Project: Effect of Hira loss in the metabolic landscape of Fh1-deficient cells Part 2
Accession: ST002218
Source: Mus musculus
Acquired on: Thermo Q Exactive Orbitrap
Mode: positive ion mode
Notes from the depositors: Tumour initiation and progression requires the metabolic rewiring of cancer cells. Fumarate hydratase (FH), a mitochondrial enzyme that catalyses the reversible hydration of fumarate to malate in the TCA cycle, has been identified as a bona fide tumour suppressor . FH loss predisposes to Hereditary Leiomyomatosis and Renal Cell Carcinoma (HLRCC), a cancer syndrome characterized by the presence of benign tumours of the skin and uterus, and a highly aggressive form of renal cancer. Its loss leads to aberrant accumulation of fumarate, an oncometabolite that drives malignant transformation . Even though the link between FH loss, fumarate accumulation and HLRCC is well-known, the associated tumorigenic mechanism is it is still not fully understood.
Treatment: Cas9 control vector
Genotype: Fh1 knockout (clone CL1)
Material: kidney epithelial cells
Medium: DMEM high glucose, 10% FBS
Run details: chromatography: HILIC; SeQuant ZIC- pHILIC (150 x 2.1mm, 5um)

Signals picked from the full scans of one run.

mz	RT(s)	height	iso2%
714.558	935	1.6e5	-
175.092	935	1.4e5	-
617.822	935	1.2e5	-
830.861	935	1.1e5	-
709.016	937	2.0e5	-
175.104	937	1.8e5	-
618.198	937	1.8e5	-
70.064	937	1.3e5	-
183.102	937	1.1e5	-
197.101	938	1.1e6	-
130.097	938	6.2e5	-
175.126	938	5.9e5	-
116.071	938	4.3e5	-
175.055	938	2.5e5	-
826.767	938	1.8e5	-
175.103	938	1.6e5	-
361.222	938	1.5e5	-
203.223	938	1.5e5	-
661.748	938	1.4e5	-
564.358	938	1.1e5	-
831.363	939	3.1e5	-
168.069	939	1.6e5	-
763.093	939	1.5e5	-
714.642	939	1.3e5	-
158.092	940	6.1e5	-
157.170	940	5.3e5	-
368.196	940	4.8e5	-
349.230	940	2.2e5	-
317.060	940	2.2e5	-
597.294	940	2.0e5	-
97.991	940	1.2e5	-
157.108	940	1.2e5	-
129.139	942	3.0e5	-
219.082	942	1.9e5	-
112.087	942	1.5e5	-
279.159	943	3.5e5	-
295.078	943	3.3e5	-
175.142	943	3.0e5	-
175.132	943	2.1e5	-
127.098	943	1.8e5	-
254.994	943	1.6e5	-
827.099	943	1.5e5	-
98.984	944	7.7e5	-
175.109	944	3.1e5	-
708.946	944	2.7e5	-
831.029	946	2.9e5	-
175.097	947	2.0e5	-
98.984	948	7.4e5	-
830.945	948	2.8e5	-
763.556	948	2.0e5	-
203.007	948	2.0e5	-
210.170	948	1.2e5	-
400.223	949	1.4e5	-
763.479	951	3.3e5	-
212.065	951	1.7e5	-
661.948	951	1.3e5	-
88.076	952	6.8e5	-
212.060	953	1.9e5	-
354.035	953	1.7e5	-
212.124	953	1.5e5	-
180.159	954	1.3e5	-
708.658	956	2.1e5	-
212.081	956	2.0e5	-
212.013	956	1.1e5	-
89.060	956	1.1e5	-
708.802	957	2.1e5	-
767.258	957	1.5e5	-
708.729	957	1.5e5	-
763.249	958	1.9e5	-
617.948	958	1.5e5	-
177.112	960	1.1e5	-
212.127	961	1.5e5	-
763.400	962	2.0e5	-
277.199	963	1.7e5	-
618.198	963	1.1e5	-
709.015	968	2.2e5	-
708.872	970	2.5e5	-
831.029	970	2.1e5	-
708.944	970	2.0e5	-
831.279	970	1.7e5	-
98.984	973	8.3e5	-
149.023	973	5.4e5	-
217.107	973	3.4e5	-
215.023	973	1.8e5	-
221.138	973	1.5e5	-
661.881	973	1.2e5	-
709.159	973	1.2e5	-
212.009	973	1.2e5	-
208.170	973	1.1e5	-
276.196	975	7.5e5	-
212.060	980	1.5e5	-
763.479	984	3.1e5	-
218.186	984	2.9e5	-
826.935	984	1.4e5	-
763.632	984	1.2e5	-
275.258	984	1.1e5	-
763.323	985	3.0e5	-
827.018	985	2.3e5	-
708.801	985	2.1e5	-
708.730	985	1.5e5	-
212.128	988	1.5e5	-
767.181	989	1.3e5	-
826.767	990	1.3e5	-
262.907	991	3.1e5	-
212.124	991	1.1e5	-
98.984	993	7.2e5	-
139.018	994	2.1e5	-
343.211	995	1.3e5	-
212.063	997	1.7e5	-
831.361	998	1.4e5	-
618.198	998	1.3e5	-
661.614	1002	1.3e5	-
212.180	1003	1.2e5	-
831.197	1004	2.2e5	-
709.088	1004	2.1e5	-
212.081	1007	1.7e5	-
830.946	1007	1.5e5	-
234.133	1007	1.2e5	-
98.984	1009	8.2e5	-
223.954	1009	1.2e5	-
709.015	1011	1.7e5	-
708.658	1011	1.4e5	-
827.100	1011	1.3e5	-
247.227	1017	1.1e5	-
146.081	1018	1.8e5	-
176.989	1018	1.2e5	-
462.146	1018	1.1e5	-
183.975	1019	1.4e5	-
705.939	1019	1.1e5	-
177.054	1021	1.7e5	-
708.873	1023	2.4e5	-
348.028	1025	1.5e5	-
164.067	1027	3.6e5	-
212.112	1027	1.4e5	-
391.284	1028	2.7e5	-
240.142	1032	3.2e5	-
98.984	1034	7.9e5	-
111.117	1034	6.7e5	-
332.999	1034	3.9e5	-
831.281	1034	2.4e5	-
288.225	1034	2.3e5	-
763.401	1034	1.9e5	-
152.128	1034	1.3e5	-
708.944	1035	2.2e5	-
253.179	1035	1.7e5	-
617.822	1035	1.3e5	-
617.948	1035	1.2e5	-
241.154	1036	5.5e5	-
123.040	1036	4.6e5	-
200.172	1036	2.7e5	-
831.111	1036	2.4e5	-
256.165	1036	1.6e5	-
661.681	1036	1.2e5	-
250.051	1038	5.7e5	-
143.040	1038	1.8e5	-
830.862	1039	1.4e5	-
150.112	1039	1.3e5	-
236.112	1040	1.2e5	-
212.065	1041	1.2e5	-
708.731	1041	1.1e5	-
212.087	1043	4.0e5	-
763.478	1043	2.1e5	-
763.246	1043	1.8e5	-
661.749	1043	1.1e5	-
305.251	1045	5.2e5	-
275.103	1045	1.3e5	-
284.889	1045	1.2e5	-
831.028	1046	2.3e5	-
172.097	1046	1.4e5	-
328.011	1048	1.2e6	-
344.034	1048	3.7e5	-
136.112	1048	2.0e5	-
287.149	1048	1.7e5	-
212.011	1048	1.2e5	-
331.010	1048	1.1e5	-
252.997	1049	7.7e5	-
346.031	1049	3.4e5	-
216.066	1049	2.2e5	-
111.067	1049	2.0e5	-
212.127	1049	1.7e5	-
168.069	1049	1.6e5	-
95.060	1050	1.9e5	-
98.984	1052	7.7e5	-
212.178	1052	1.1e5	-
142.948	1054	6.8e5	-
140.971	1055	1.8e5	-
144.927	1055	1.1e5	-
164.930	1057	8.1e5	-
186.912	1057	4.4e5	-
89.107	1057	2.7e5	-
226.937	1057	1.4e5	-
186.944	1057	1.4e5	-
180.964	1057	1.3e5	-
107.070	1057	1.2e5	-
202.922	1057	1.2e5	-
226.904	1058	4.7e5	-
266.897	1058	3.9e5	-
72.081	1058	2.8e5	-
204.922	1058	1.7e5	-
98.984	1060	7.2e5	-
203.223	1060	2.8e5	-
261.121	1060	2.2e5	-
425.214	1060	1.9e5	-
405.199	1060	1.9e5	-
129.139	1062	6.1e5	-
112.112	1063	2.3e5	-
199.094	1063	1.1e5	-
215.125	1064	5.6e5	-
256.059	1064	3.0e5	-
253.059	1064	2.2e5	-
173.078	1064	1.8e5	-
230.144	1064	1.4e5	-
128.933	1067	4.6e5	-
273.167	1067	3.0e5	-
296.051	1067	2.4e5	-
243.120	1067	1.9e5	-
257.136	1067	1.8e5	-
128.923	1067	1.8e5	-
128.938	1068	8.7e5	-
168.953	1068	4.0e5	-
896.286	1068	2.9e5	-
438.859	1068	1.1e5	-
128.945	1069	1.1e6	-
128.913	1069	1.0e6	-
128.963	1069	1.0e6	-
128.942	1069	5.9e5	-
801.312	1069	3.9e5	-
310.207	1069	2.9e5	-
91.987	1069	1.1e5	-
128.968	1070	1.0e6	-
398.885	1070	9.0e5	-
705.838	1070	7.7e5	-
185.115	1070	7.4e5	-
170.950	1070	7.0e5	-
128.964	1070	5.7e5	-
528.887	1070	5.3e5	-
656.802	1070	4.6e5	-
781.304	1070	3.2e5	-
779.832	1070	3.0e5	-
227.125	1070	2.9e5	-
104.008	1070	2.6e5	-
697.322	1070	2.5e5	-
234.879	1070	1.3e5	-
792.294	1070	1.3e5	-
634.820	1072	6.2e5	-
348.990	1072	6.2e5	-
605.792	1072	4.0e5	-
865.286	1072	3.9e5	-
854.294	1072	3.7e5	-
678.784	1072	2.9e5	-
885.296	1072	2.9e5	-
793.765	1072	2.6e5	-
352.984	1072	2.5e5	-
186.957	1072	2.3e5	-
889.747	1072	2.2e5	-
442.875	1072	2.2e5	-
236.933	1072	1.7e5	-
666.321	1072	1.4e5	-
72.757	1072	1.1e5	-
844.775	1073	1.2e6	-
612.838	1073	1.2e6	-
864.784	1073	1.1e6	-
169.980	1073	1.1e6	-
742.757	1073	1.0e6	-
665.820	1073	1.0e6	-
833.785	1073	9.0e5	-
707.811	1073	8.3e5	-
623.829	1073	8.3e5	-
875.776	1073	6.7e5	-
561.828	1073	6.1e5	-
539.847	1073	5.9e5	-
102.974	1073	5.7e5	-
747.829	1073	5.6e5	-
866.759	1073	5.2e5	-
770.313	1073	4.9e5	-
873.802	1073	4.7e5	-
590.856	1073	4.7e5	-
739.312	1073	3.5e5	-
675.339	1073	3.5e5	-
751.774	1073	3.5e5	-
762.766	1073	3.4e5	-
834.287	1073	3.3e5	-
250.949	1073	3.0e5	-
848.720	1073	2.9e5	-
870.703	1073	2.8e5	-
104.992	1073	1.3e5	-
72.758	1073	1.3e5	-
422.885	1073	1.2e5	-
79.647	1073	1.2e5	-
826.739	1074	1.1e6	-
209.973	1074	7.8e5	-
718.802	1074	5.9e5	-
802.783	1074	5.9e5	-
740.783	1074	5.8e5	-
645.810	1074	5.5e5	-
729.792	1074	5.4e5	-
855.766	1074	5.2e5	-
831.811	1074	4.9e5	-
687.801	1074	4.7e5	-
317.916	1074	4.2e5	-
771.783	1074	4.1e5	-
717.330	1074	3.6e5	-
583.811	1074	3.4e5	-
621.856	1074	3.2e5	-
302.905	1074	3.0e5	-
644.340	1074	2.9e5	-
897.757	1074	2.8e5	-
613.339	1074	2.5e5	-
147.998	1074	1.3e5	-
70.315	1074	1.2e5	-
698.765	1075	1.0e6	-
350.987	1075	8.2e5	-
791.793	1075	8.0e5	-
541.820	1075	7.0e5	-
274.926	1075	6.2e5	-
603.819	1075	6.0e5	-
550.838	1075	5.8e5	-
812.304	1075	5.3e5	-
168.953	1075	5.2e5	-
813.774	1075	5.2e5	-
559.856	1075	4.8e5	-
519.838	1075	4.2e5	-
759.322	1075	3.9e5	-
843.304	1075	3.6e5	-
866.728	1075	3.2e5	-
761.795	1075	3.2e5	-
750.304	1075	3.1e5	-
318.919	1075	3.1e5	-
625.802	1075	2.8e5	-
706.340	1075	1.4e5	-
274.956	1075	1.1e5	-
549.868	1077	9.0e5	-
581.838	1077	8.8e5	-
342.886	1077	8.4e5	-
128.961	1077	7.4e5	-
105.042	1077	5.4e5	-
128.941	1077	5.1e5	-
739.814	1077	5.0e5	-
528.855	1077	4.3e5	-
667.793	1077	3.8e5	-
171.099	1077	3.7e5	-
252.025	1077	3.3e5	-
696.850	1077	3.3e5	-
823.295	1077	3.2e5	-
497.856	1077	3.0e5	-
316.920	1077	2.9e5	-
728.321	1077	2.6e5	-
510.851	1077	2.5e5	-
70.316	1077	1.7e5	-
169.949	1078	9.6e5	-
168.938	1078	5.2e5	-
789.821	1078	4.8e5	-
663.847	1078	4.3e5	-
709.783	1078	3.4e5	-
824.765	1078	2.6e5	-
248.931	1078	2.5e5	-
659.778	1078	2.3e5	-
142.967	1078	2.2e5	-
213.109	1078	1.2e5	-
106.972	1079	1.1e6	-
234.908	1079	8.4e5	-
157.083	1079	8.0e5	-
166.975	1079	5.2e5	-
292.876	1079	2.5e5	-
234.817	1079	2.5e5	-
359.896	1079	2.0e5	-
292.921	1079	2.0e5	-
425.215	1079	2.0e5	-
168.886	1079	1.4e5	-
173.078	1079	1.1e5	-
128.972	1080	3.7e5	-
296.051	1080	1.7e5	-
568.784	1083	7.2e5	-
502.812	1083	4.7e5	-
714.767	1083	2.3e5	-
398.872	1083	1.5e5	-
216.066	1083	1.3e5	-
564.839	1084	1.2e6	-
440.838	1084	1.1e6	-
586.821	1084	8.8e5	-
648.821	1084	8.5e5	-
732.803	1084	7.9e5	-
524.821	1084	6.9e5	-
670.803	1084	5.6e5	-
608.802	1084	5.3e5	-
228.007	1084	5.0e5	-
692.785	1084	4.4e5	-
710.821	1084	4.3e5	-
626.839	1084	4.3e5	-
546.803	1084	4.1e5	-
816.786	1084	4.0e5	-
330.876	1084	3.8e5	-
754.785	1084	3.3e5	-
630.785	1084	3.3e5	-
458.875	1084	2.6e5	-
374.867	1084	2.5e5	-
794.804	1084	2.5e5	-
436.841	1084	2.3e5	-
652.766	1084	2.1e5	-
674.750	1084	1.9e5	-
